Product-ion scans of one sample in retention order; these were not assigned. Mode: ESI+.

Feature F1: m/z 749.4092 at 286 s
87.057:94 129.102:623 509.184:61 567.245:61 621.308:460 622.310:282 623.314:649 643.294:156 667.191:45 683.233:227 722.425:483 724.251:110 724.390:335 724.433:999 724.537:43 749.402:537

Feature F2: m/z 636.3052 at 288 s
184.074:114 397.381:45 509.186:101 565.248:103 576.439:85 594.448:999 621.314:56

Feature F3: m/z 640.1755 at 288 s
510.189:103 511.191:166 566.250:54 567.253:155 622.313:115 623.315:999

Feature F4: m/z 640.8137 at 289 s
454.125:40 455.128:60 510.187:117 511.190:239 512.193:59 567.253:169 568.254:56 623.315:999 624.318:484

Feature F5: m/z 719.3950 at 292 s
99.092:73 184.072:315 335.234:48 353.247:307 371.258:424 389.269:338 403.116:41 421.130:45 465.340:118 646.303:999 646.540:230 677.260:48 695.274:74 702.439:41 719.395:299

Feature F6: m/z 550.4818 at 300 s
88.112:329 137.062:45 291.238:41 307.298:79 353.125:45 383.366:115 385.340:90 399.363:58 403.358:110 417.372:163 427.358:185 445.240:73 445.366:999 515.372:70 550.480:700

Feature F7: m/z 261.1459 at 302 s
98.975:260 99.979:168 116.987:263 134.995:999 158.012:235 177.027:298 177.047:75 178.009:299 195.018:444 195.049:235 196.057:471 244.067:701 261.142:363

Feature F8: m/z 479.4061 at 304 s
88.113:999 89.116:247 149.023:296 279.159:70 391.288:264 391.305:79 419.240:59 419.321:217

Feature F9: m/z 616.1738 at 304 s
175.100:6 391.291:30 419.316:21 419.349:23 445.364:10 479.356:18 479.391:110 479.418:7 479.462:5 497.135:5 498.152:18 557.166:107 557.352:8 598.168:14 614.190:6 616.177:999

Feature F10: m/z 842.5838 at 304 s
184.073:186 557.164:164 616.176:855 616.427:92 676.227:63 824.577:57 842.587:999

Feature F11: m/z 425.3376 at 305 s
301.144:72 354.372:448 413.266:999 425.337:270

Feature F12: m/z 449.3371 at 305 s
59.062:780 301.137:51 354.374:402 413.264:999 425.336:546 449.339:333

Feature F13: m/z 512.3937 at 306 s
125.058:131 133.083:46 133.106:49 141.050:54 153.055:47 325.305:82 327.199:131 363.328:49 373.311:55 373.345:85 375.324:169 379.352:83 381.339:89 389.337:59 391.353:279 399.323:79 407.353:437 417.330:204 421.365:79 433.346:59 435.344:583 449.358:253 452.339:66 458.418:917 477.357:71 478.387:999 495.373:325 512.399:701

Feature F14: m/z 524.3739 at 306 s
104.108:24 124.999:36 141.051:20 184.073:301 327.201:66 373.347:27 373.359:53 375.326:115 379.353:47 389.351:27 391.355:78 407.349:103 417.335:22 421.362:24 431.347:27 435.349:187 449.359:44 458.423:115 461.398:116 477.348:20 478.386:113 495.374:26 506.364:103 512.333:55 512.393:245 512.418:96 512.442:56 524.369:999

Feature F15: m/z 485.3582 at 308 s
165.092:8 279.099:10 307.302:14 308.300:8 410.358:8 428.350:12 428.388:173 446.237:15 446.377:139 483.820:13 485.358:999

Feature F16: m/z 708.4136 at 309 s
88.112:41 184.073:498 675.541:999 708.413:225

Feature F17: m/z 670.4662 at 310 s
95.091:78 119.084:433 129.051:61 135.080:135 149.023:130 153.050:132 165.091:103 175.156:123 177.088:201 239.235:196 279.157:100 383.325:156 385.287:105 385.301:241 387.359:79 391.288:581 401.377:80 419.350:191 429.372:749 429.396:108 436.344:695 461.396:999 461.430:86 501.357:488 519.363:648 519.408:91 653.446:773 653.473:165

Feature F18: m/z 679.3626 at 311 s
59.062:238 177.095:19 184.072:16 185.078:10 239.235:62 385.291:51 385.307:47 391.292:85 429.370:64 436.350:128 461.397:130 461.426:13 501.359:99 519.360:119 519.374:65 519.409:11 617.193:18 651.341:18 653.397:67 653.446:119 653.476:24 653.493:12 670.429:12 670.458:76 670.490:12 670.505:19 679.364:999

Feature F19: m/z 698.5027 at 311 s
146.981:43 514.458:769 515.461:504 519.365:42 638.448:999 639.452:828 656.168:114

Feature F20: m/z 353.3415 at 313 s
69.071:122 195.085:42 262.902:41 285.274:51 350.245:98 350.342:999

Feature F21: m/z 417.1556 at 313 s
147.116:72 215.143:94 228.999:37 279.113:38 305.045:80 335.179:42 335.203:42 350.341:265 353.142:160 353.276:129 353.362:885 417.160:999

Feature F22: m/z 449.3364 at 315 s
59.062:308 149.023:64 301.140:62 391.284:79 413.266:999 449.336:195

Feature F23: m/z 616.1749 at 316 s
184.073:111 458.419:72 557.163:43 590.455:76 608.464:999 616.176:292

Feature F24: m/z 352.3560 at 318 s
71.084:10 86.099:22 149.024:111 177.008:20 195.018:114 195.052:35 219.054:128 237.061:57 237.109:9 279.094:228 279.129:15 279.147:30 352.357:999

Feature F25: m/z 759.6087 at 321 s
184.072:447 339.289:53 625.516:453 701.556:999

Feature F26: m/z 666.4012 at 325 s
349.345:95 366.372:468 621.345:999 649.341:44 666.402:119

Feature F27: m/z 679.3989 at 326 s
59.062:108 340.358:157 366.370:55 415.180:33 621.345:757 666.379:219 679.392:999

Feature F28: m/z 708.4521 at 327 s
88.113:43 184.073:389 701.556:999 708.447:211

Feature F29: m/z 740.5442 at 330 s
88.112:87 184.072:90 616.169:117 617.179:43 653.441:560 670.468:226 675.422:999 675.543:219 711.548:41 740.547:934

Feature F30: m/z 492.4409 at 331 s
102.128:102 149.021:40 165.089:96 363.171:52 429.372:999 447.347:157 461.394:120 475.296:47 492.438:883

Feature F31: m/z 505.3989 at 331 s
59.063:273 165.089:55 429.372:999 447.349:178 461.390:51 475.297:52 492.401:297 492.441:816 492.603:43 505.396:292

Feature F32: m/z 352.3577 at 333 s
57.082:14 69.072:13 86.096:17 127.087:26 149.023:94 156.134:14 171.034:20 173.051:30 177.042:18 195.017:117 195.055:55 201.050:16 213.032:22 219.056:143 237.029:24 237.062:32 237.105:24 269.161:13 279.093:238 279.158:26 352.356:999

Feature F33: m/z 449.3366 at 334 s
59.062:999 149.023:866 150.027:46 166.091:59 167.032:191 209.080:66 279.159:171 391.282:835 391.307:112 431.372:47 436.341:607 436.374:47 449.332:252

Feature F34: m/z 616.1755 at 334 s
268.037:27 289.213:21 391.287:16 415.048:25 436.344:52 449.329:35 478.363:36 478.389:73 504.315:56 504.442:249 504.475:28 534.444:47 534.458:63 557.158:121 557.177:44 616.177:999

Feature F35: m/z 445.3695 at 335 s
57.071:40 95.085:19 137.062:97 139.074:62 139.110:54 140.115:36 165.086:96 175.108:145 179.072:141 189.091:30 202.099:28 203.127:381 203.148:61 204.129:97 249.150:42 315.245:70 316.257:105 359.002:25 427.368:54 428.370:472 428.397:111 445.364:999

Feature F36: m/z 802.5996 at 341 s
219.174:999 220.177:688 729.464:62 780.550:41 785.527:389

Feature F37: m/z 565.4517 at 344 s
59.063:98 177.091:104 373.311:60 401.375:70 429.373:706 489.393:999 565.456:179

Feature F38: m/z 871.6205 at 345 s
184.073:240 854.568:999 871.609:226

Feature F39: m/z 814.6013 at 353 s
184.072:177 756.552:999 778.534:278 814.604:188

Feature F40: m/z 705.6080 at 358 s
184.073:999 185.076:291 186.077:117

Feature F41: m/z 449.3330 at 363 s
59.062:999

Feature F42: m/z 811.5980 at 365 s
184.073:647 628.561:31 711.575:29 729.588:601 751.571:81 752.558:51 811.603:999

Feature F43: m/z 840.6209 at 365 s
184.073:173 657.486:44 781.474:62 782.568:999 811.608:291

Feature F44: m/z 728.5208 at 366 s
146.981:48 167.055:13 184.072:32 225.039:12 301.135:6 342.997:18 359.026:119 369.348:32 413.268:105 429.088:56 445.117:95 447.095:24 462.145:41 462.403:8 462.463:6 523.472:44 544.504:17 545.454:77 545.509:64 668.510:12 669.444:127 669.497:114 726.227:6 728.520:999

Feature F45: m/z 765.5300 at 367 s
184.072:288 623.502:355 624.503:197 706.539:96 707.538:48 728.513:99 728.572:46 744.549:999

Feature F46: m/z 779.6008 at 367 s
146.981:36 184.072:525 573.487:57 595.466:255 596.472:119 623.503:29 624.517:42 645.495:24 719.462:242 720.468:105 729.587:58 732.557:39 733.545:45 744.549:103 751.568:56 764.547:53 765.561:56 776.576:491 777.018:43 779.602:999

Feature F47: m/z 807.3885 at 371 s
125.000:75 184.073:999 184.959:58 185.075:220 732.550:42 804.985:179

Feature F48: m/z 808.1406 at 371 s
125.000:48 184.073:999 185.076:263 186.077:70 805.983:46

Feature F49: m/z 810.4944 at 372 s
184.073:999 185.075:346 186.077:251 187.080:48 807.994:45

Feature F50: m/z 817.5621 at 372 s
184.073:215 185.076:46 186.077:40 645.486:49 769.478:64 806.567:450 807.568:137 809.573:77 810.582:999

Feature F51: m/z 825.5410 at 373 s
184.073:220 478.327:150 550.328:196 623.500:41 645.483:218 759.567:48 769.472:192 770.482:61 806.566:999 807.570:297 809.574:101 810.581:375 817.590:509

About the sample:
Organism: Mus musculus
Study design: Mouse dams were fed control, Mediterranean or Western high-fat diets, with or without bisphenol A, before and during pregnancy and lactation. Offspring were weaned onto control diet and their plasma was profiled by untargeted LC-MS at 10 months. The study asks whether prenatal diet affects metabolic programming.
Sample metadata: material: plasma; time: 10 months; treatment: maternal control diet plus BPA
Study: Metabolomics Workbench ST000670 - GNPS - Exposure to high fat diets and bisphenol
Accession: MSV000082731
